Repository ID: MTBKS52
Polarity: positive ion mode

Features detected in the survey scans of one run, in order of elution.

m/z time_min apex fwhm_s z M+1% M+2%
184.984 10.33 2.5e1 4 - - -
127.969 10.33 5.1e0 7 - - -
355.296 10.34 4.1e0 5 - - -
187.967 10.35 7.1e0 6 - - -
111.119 10.35 5.1e0 4 - - -
112.515 10.36 9.0e0 4 - - -
381.275 10.37 9.5e0 3 - - -
419.277 10.37 3.1e0 5 - - -
145.933 10.38 1.3e1 4 - - -
171.146 10.38 5.1e0 4 - - -
142.984 10.40 8.1e0 5 - - -
171.993 10.41 7.1e0 6 - - -
335.266 10.42 3.1e1 3 - - -
659.358 10.43 3.7e1 4 - - -
241.888 10.43 2.0e1 13 - - -
169.977 10.43 7.4e0 4 - - -
365.646 10.43 6.1e0 7 - - -
130.969 10.43 3.6e1 12 - - -
700.358 10.43 3.0e1 4 - - -
143.957 10.43 1.9e1 5 - - -
110.017 10.44 2.5e1 4 - - -
696.413 10.44 1.5e1 4 - - -
707.327 10.44 7.1e0 4 - - -
677.371 10.45 2.0e1 5 - - -
102.033 10.45 6.1e0 3 - - -
114.085 10.45 5.1e0 2 - - -
366.152 10.46 3.1e1 4 - - -
390.329 10.46 1.2e1 3 - - -
139.989 10.47 2.9e1 9 - - -
571.234 10.47 1.3e1 7 - - -
678.360 10.47 1.0e1 4 - - -
114.965 10.47 6.1e0 3 - - -
187.966 10.47 4.8e0 3 - - -
128.952 10.48 3.3e1 5 - - -
115.966 10.48 2.0e1 12 - - -
704.350 10.48 1.1e1 6 - - -
335.260 10.49 4.4e1 11 - - -
154.987 10.49 1.9e1 4 - - -
705.333 10.49 1.8e1 5 2 83 -
261.226 10.49 4.2e1 4 - - -
708.417 10.49 8.1e0 3 - - -
659.359 10.50 4.3e1 5 - - -
368.153 10.50 3.4e1 6 - - -
101.509 10.50 6.1e0 3 - - -
515.322 10.51 2.3e1 5 - - -
141.959 10.52 3.6e1 3 - - -
696.399 10.52 1.0e1 5 - - -
229.140 10.52 7.1e0 7 - - -
453.248 10.52 7.1e0 8 - - -
127.969 10.52 3.0e0 3 - - -
309.200 10.53 7.1e0 4 - - -
101.073 10.54 8.9e0 16 - - -
154.993 10.54 1.1e1 7 - - -
158.008 10.55 1.8e1 6 - - -
153.985 10.55 7.1e0 4 - - -
145.929 10.56 9.1e0 4 - - -
701.349 10.57 1.5e1 5 - - -
112.517 10.57 1.4e1 8 - - -
492.271 10.57 1.4e1 3 - - -
169.980 10.57 1.3e1 4 - - -
100.009 10.57 9.1e0 5 - - -
700.362 10.58 1.7e1 8 - - -
140.995 10.59 1.5e1 16 - - -
112.965 10.60 1.6e1 5 - - -
114.071 10.60 5.1e0 7 - - -
153.124 10.60 4.1e0 6 - - -
477.279 10.60 2.9e1 4 - - -
114.013 10.60 5.5e0 5 - - -
110.019 10.61 3.3e1 55 - - -
366.153 10.62 9.1e0 6 - - -
114.973 10.63 1.1e1 4 - - -
102.034 10.63 6.4e0 5 - - -
117.961 10.64 8.2e0 4 - - -
677.356 10.65 8.1e0 3 - - -
145.964 10.65 8.0e0 5 - - -
286.129 10.65 4.6e0 4 - - -
515.316 10.65 1.7e1 8 - - -
144.991 10.65 8.1e0 3 - - -
229.141 10.65 5.1e0 4 - - -
540.305 10.65 3.4e0 4 - - -
139.987 10.66 2.2e1 4 - - -
158.006 10.67 1.2e1 3 - - -
699.348 10.68 4.4e1 5 - - -
130.966 10.68 3.0e1 2 - - -
184.986 10.68 2.1e1 3 - - -
415.194 10.68 3.0e0 5 - - -
335.268 10.70 1.9e1 7 - - -
112.520 10.70 1.5e1 7 - - -
521.292 10.70 1.4e1 3 - - -
531.421 10.70 4.1e0 2 - - -
741.293 10.70 4.1e0 5 - - -
128.953 10.71 3.4e1 14 - - -
113.017 10.71 1.9e1 12 - - -
100.010 10.71 8.1e0 11 - - -
153.127 10.71 5.1e0 4 - - -
149.026 10.71 5.1e0 4 - - -
115.968 10.72 2.1e1 15 - - -
139.990 10.74 3.2e1 10 - - -
145.928 10.74 1.1e1 5 - - -
354.278 10.75 3.0e1 9 - - -
101.007 10.75 7.1e0 9 - - -
141.958 10.76 4.0e1 5 - - -
130.969 10.76 3.7e1 16 - - -
700.351 10.76 1.5e1 8 - - -
336.257 10.76 6.1e0 5 - - -
285.125 10.76 4.1e0 11 - - -
367.384 10.76 4.1e0 3 - - -
114.974 10.77 9.1e0 3 - - -
367.144 10.78 3.0e1 9 - - -
126.960 10.78 6.1e0 4 - - -
113.968 10.79 3.8e1 4 - - -
182.976 10.79 1.9e1 4 - - -
775.442 10.79 1.0e1 5 - - -
102.009 10.79 7.1e0 4 - - -
110.520 10.79 4.1e0 4 - - -
143.963 10.80 2.4e1 16 - - -
734.278 10.80 4.1e0 5 - - -
102.131 10.80 4.1e0 5 - - -
117.960 10.81 1.4e1 3 - - -
138.976 10.82 5.1e0 7 - - -
140.998 10.82 2.2e1 7 - - -
153.125 10.83 5.1e0 4 - - -
337.293 10.84 5.1e0 3 - - -
101.505 10.85 9.1e0 5 - - -
331.141 10.85 8.5e0 5 - - -
149.023 10.85 4.1e0 4 - - -
143.957 10.86 2.1e1 13 - - -
828.312 10.86 6.1e0 4 - - -
146.984 10.86 3.0e0 5 - - -
111.521 10.87 2.3e1 22 - - -
100.013 10.87 1.0e1 4 - - -
102.011 10.87 7.1e0 7 - - -
278.224 10.88 3.3e1 5 - - -
169.980 10.89 1.0e1 5 - - -
492.284 10.89 6.1e0 4 - - -
102.508 10.91 3.0e0 4 - - -
184.989 10.92 2.9e1 5 - - -
144.979 10.92 5.1e0 5 - - -
775.436 10.93 1.8e1 5 1 22 -
154.962 10.93 5.9e0 3 - - -
757.434 10.93 5.1e0 5 - - -
519.331 10.93 3.9e1 3 - - -
117.960 10.93 1.3e1 3 - - -
558.155 10.93 1.0e1 3 - - -
243.883 10.93 8.1e0 6 - - -
102.132 10.93 5.1e0 6 - - -
112.953 10.94 5.1e0 5 - - -
143.962 10.95 2.5e1 8 - - -
131.966 10.95 4.1e0 4 - - -
334.249 10.97 2.0e1 5 - - -
101.509 10.98 5.1e0 4 - - -
139.988 10.99 3.4e1 11 - - -
145.958 10.99 1.5e1 4 - - -
113.018 10.99 1.4e1 11 - - -
140.997 11.01 1.5e1 4 - - -
469.233 11.01 1.2e1 5 - - -
331.148 11.02 8.1e0 7 - - -
115.967 11.03 2.1e1 13 - - -
355.292 11.03 5.1e0 4 - - -
142.954 11.03 4.1e0 5 - - -
109.021 11.03 3.0e0 9 - - -
128.956 11.04 4.3e1 5 - - -
303.870 11.04 5.1e0 5 - - -
505.249 11.04 2.2e1 8 - - -
140.958 11.04 9.1e0 5 - - -
337.279 11.04 7.1e0 3 - - -
130.009 11.05 1.0e1 6 - - -
832.320 11.05 3.0e0 4 - - -
776.400 11.06 5.1e0 3 - - -
777.435 11.06 4.1e0 4 - - -
487.241 11.07 2.0e1 3 - - -
111.984 11.07 1.4e1 9 - - -
184.985 11.08 2.8e1 8 1 21 -
334.247 11.08 1.9e1 4 - - -
102.126 11.08 6.1e0 4 - - -
145.919 11.08 5.1e0 6 - - -
102.505 11.08 3.0e0 4 - - -
775.447 11.09 1.3e1 4 - - -
171.151 11.09 6.0e0 5 - - -
596.314 11.09 9.1e0 4 - - -
412.209 11.09 6.1e0 4 - - -
372.141 11.09 3.0e0 7 - - -
128.952 11.10 2.9e1 2 - - -
199.982 11.10 4.3e0 4 - - -
109.021 11.11 3.0e0 9 - - -
141.959 11.12 4.0e1 5 - - -
171.992 11.12 5.3e0 3 - - -
117.961 11.13 1.1e1 5 - - -
129.944 11.13 4.1e0 4 - - -
184.988 11.14 2.2e1 3 - - -
169.978 11.14 1.2e1 2 - - -
601.273 11.14 1.0e1 4 - - -
204.970 11.14 8.1e0 3 - - -
113.515 11.14 4.1e0 2 - - -
143.963 11.15 2.3e1 6 - - -
558.164 11.16 8.1e0 6 - - -
112.519 11.17 2.3e1 18 - - -
116.975 11.17 4.1e0 4 - - -
154.991 11.18 1.6e1 8 - - -
354.264 11.19 1.2e1 4 - - -
138.972 11.19 5.5e0 5 - - -
167.993 11.19 4.1e0 5 - - -
261.233 11.20 1.0e1 3 - - -
102.030 11.20 7.8e0 4 - - -
110.519 11.20 6.1e0 14 - - -
110.959 11.20 4.1e0 4 - - -
366.373 11.21 2.2e1 9 - - -
413.211 11.22 4.1e0 4 - - -
101.068 11.23 1.0e1 4 - - -
124.953 11.23 5.5e0 5 - - -
497.316 11.24 1.3e1 8 - - -
619.239 11.24 8.1e0 3 - - -
337.163 11.24 4.1e0 3 - - -
139.993 11.25 3.5e1 10 - - -
130.967 11.25 3.2e1 28 - - -
470.250 11.25 1.1e1 3 - - -
142.989 11.26 7.1e0 3 - - -
158.006 11.26 1.8e1 7 - - -
354.278 11.27 1.4e1 5 - - -
165.985 11.27 9.1e0 4 - - -
114.972 11.27 7.1e0 10 - - -
100.011 11.28 1.3e1 6 - - -
355.276 11.28 8.6e0 6 - - -
505.254 11.29 3.5e1 7 - - -
128.954 11.29 2.9e1 11 - - -
537.307 11.29 1.2e1 5 - - -
145.959 11.29 1.1e1 3 - - -
538.288 11.29 8.1e0 4 - - -
163.987 11.29 4.1e0 4 - - -
507.270 11.30 2.6e1 10 - - -
182.188 11.31 4.1e0 6 - - -
559.179 11.31 1.5e1 3 - - -
144.973 11.31 9.1e0 6 - - -
141.958 11.32 3.3e1 4 - - -
470.246 11.32 1.5e1 6 - - -
186.959 11.33 3.8e1 6 - - -
101.509 11.34 7.1e0 5 - - -
577.223 11.36 5.1e0 3 - - -
634.149 11.36 3.7e0 3 - - -
580.284 11.37 1.8e1 16 - - -
115.964 11.37 1.7e1 12 - - -
561.167 11.37 1.4e1 5 - - -
263.231 11.38 6.1e0 5 - - -
633.203 11.39 2.0e1 6 - - -
337.270 11.39 1.6e1 5 - - -
112.515 11.39 1.5e1 6 - - -
169.974 11.40 1.0e1 6 - - -
143.964 11.41 2.4e1 10 - - -
635.206 11.41 2.0e1 7 - - -
111.977 11.41 1.3e1 6 - - -
240.100 11.41 4.8e0 5 - - -
635.195 11.42 2.3e1 3 - - -
182.977 11.42 1.9e1 3 - - -
452.247 11.42 1.7e1 4 - - -
159.968 11.42 1.1e1 6 - - -
505.259 11.42 1.6e1 4 - - -
113.018 11.42 1.5e1 3 - - -
186.962 11.43 3.6e1 4 - - -
632.186 11.43 1.6e1 6 - - -
112.960 11.43 9.9e0 7 - - -
100.011 11.44 1.0e1 8 - - -
101.009 11.44 7.1e0 10 - - -
114.969 11.44 7.0e0 3 - - -
108.967 11.44 3.0e0 4 - - -
537.305 11.45 3.6e1 5 - - -
139.989 11.46 2.9e1 7 - - -
366.376 11.46 2.1e1 4 - - -
367.371 11.46 8.1e0 3 - - -
128.953 11.47 2.7e1 14 - - -
154.988 11.47 1.4e1 5 - - -
101.966 11.47 3.0e0 5 - - -
354.273 11.48 2.2e1 6 - - -
128.949 11.48 1.6e1 6 - - -
288.629 11.48 7.7e0 3 - - -
200.004 11.48 4.1e0 4 - - -
480.318 11.50 6.1e0 4 - - -
143.961 11.51 3.1e1 5 - - -
111.520 11.51 3.1e1 21 - - -
515.333 11.51 9.1e0 3 - - -
102.132 11.51 4.1e0 4 - - -
139.992 11.52 2.7e1 4 - - -
113.018 11.52 1.5e1 4 - - -
145.935 11.52 1.3e1 3 - - -
158.002 11.53 1.4e1 3 - - -
480.286 11.54 1.1e1 4 - - -
182.968 11.57 2.4e1 6 - - -
100.014 11.57 1.1e1 5 - - -
145.956 11.59 1.5e1 7 - - -
633.173 11.59 9.1e0 5 - - -
139.988 11.60 3.5e1 7 - - -
115.968 11.60 2.2e1 15 - - -
527.243 11.60 1.2e1 4 - - -
125.966 11.60 8.1e0 9 - - -
112.518 11.61 1.8e1 8 - - -
488.242 11.61 1.7e1 5 - - -
159.971 11.61 8.6e0 5 - - -
142.966 11.61 7.1e0 4 - - -
610.243 11.61 4.1e0 4 - - -
243.883 11.63 1.1e1 3 - - -
469.233 11.64 3.4e1 5 - - -
143.964 11.64 2.2e1 6 - - -
140.998 11.64 1.8e1 2 - - -
101.007 11.64 1.1e1 5 - - -
130.017 11.65 6.3e0 4 - - -
337.278 11.66 1.9e1 4 - - -
452.240 11.66 1.4e1 5 - - -
279.230 11.67 3.9e1 6 - - -
580.303 11.68 9.1e0 7 - - -
635.213 11.68 7.1e0 6 - - -
101.074 11.69 1.9e1 5 - - -
243.891 11.69 1.4e1 5 - - -
142.997 11.69 7.1e0 3 - - -
617.243 11.70 4.1e0 7 - - -
279.236 11.71 3.8e1 6 - - -
146.971 11.71 3.0e0 5 - - -
178.995 11.72 7.1e0 3 - - -
579.290 11.73 2.2e1 6 - - -
130.969 11.73 1.9e1 3 - - -
113.016 11.73 1.7e1 10 - - -
101.506 11.73 6.1e0 4 - - -
143.962 11.74 2.8e1 7 - - -
280.242 11.74 1.1e1 4 - - -
313.909 11.74 7.1e0 6 - - -
110.522 11.75 7.1e0 4 - - -
184.984 11.75 3.4e1 13 - - -
140.996 11.75 2.2e1 3 - - -
111.976 11.75 1.4e1 3 - - -
149.957 11.75 6.1e0 5 - - -
182.972 11.76 1.9e1 4 - - -
111.522 11.77 3.2e1 21 - - -
496.342 11.77 2.9e1 6 - - -
497.340 11.77 1.2e1 4 - - -
542.432 11.77 4.1e0 4 - - -
114.018 11.78 9.1e0 6 - - -
140.961 11.78 7.1e0 4 - - -
102.127 11.78 6.1e0 5 - - -
335.266 11.80 3.7e1 4 - - -
128.951 11.80 2.4e1 6 - - -
337.273 11.80 2.2e1 11 - - -
140.999 11.80 2.0e1 5 - - -
284.905 11.80 7.1e0 3 - - -
100.964 11.80 5.1e0 3 - - -
279.237 11.80 3.3e1 5 - - -
147.940 11.80 7.1e0 4 - - -
141.958 11.81 3.8e1 4 - - -
182.975 11.81 2.2e1 4 - - -
117.962 11.81 9.2e0 5 - - -
125.966 11.81 7.1e0 5 - - -
522.278 11.82 2.0e1 7 - - -
159.962 11.82 7.1e0 6 - - -
597.309 11.83 9.1e0 11 - - -
100.011 11.84 1.3e1 7 - - -
616.455 11.84 6.1e0 7 - - -
143.959 11.85 2.6e1 4 - - -
520.337 11.86 8.1e0 4 - - -
159.970 11.86 1.4e1 4 - - -
124.961 11.86 6.1e0 4 - - -
102.509 11.86 5.1e0 6 - - -
113.019 11.87 2.0e1 9 - - -
542.423 11.87 9.1e0 4 - - -
242.887 11.87 5.1e0 4 - - -
167.986 11.87 3.0e0 5 - - -
184.983 11.88 3.6e1 4 - - -
101.072 11.88 1.4e1 6 - - -
130.967 11.89 2.2e1 4 - - -
154.990 11.89 1.7e1 5 - - -
126.970 11.89 1.0e1 4 - - -
114.012 11.89 7.9e0 3 - - -
101.506 11.89 6.1e0 4 - - -
101.013 11.90 6.1e0 7 - - -
313.239 11.91 3.1e1 5 - - -
327.252 11.91 7.1e0 5 - - -
314.236 11.91 5.1e0 4 - - -
108.959 11.91 4.1e0 3 - - -
380.335 11.91 3.8e1 3 - - -
445.319 11.91 3.7e1 3 - - -
109.971 11.91 5.1e0 3 - - -
291.255 11.93 2.0e1 8 - - -
572.440 11.93 1.5e1 3 - - -
102.090 11.93 3.0e0 7 - - -
143.963 11.94 3.2e1 7 - - -
184.987 11.95 3.6e1 4 - - -
110.018 11.95 3.4e1 40 - - -
115.968 11.96 2.1e1 4 - - -
145.953 11.96 2.0e1 4 - - -
241.882 11.96 1.8e1 4 - - -
393.317 11.96 7.1e0 3 - - -
125.961 11.96 6.0e0 4 - - -
410.348 11.97 4.4e1 10 - - -
117.958 11.97 1.4e1 4 - - -
498.398 11.97 1.8e1 4 - - -
140.999 11.97 1.4e1 3 - - -
165.984 11.97 1.3e1 3 - - -
110.519 11.97 6.0e0 8 - - -
144.968 11.97 5.5e0 4 - - -
113.965 11.98 3.9e1 29 - - -
115.966 11.98 2.9e1 8 - - -
243.885 11.98 1.1e1 5 - - -
142.992 11.98 1.0e1 5 - - -
178.989 11.98 8.1e0 4 - - -
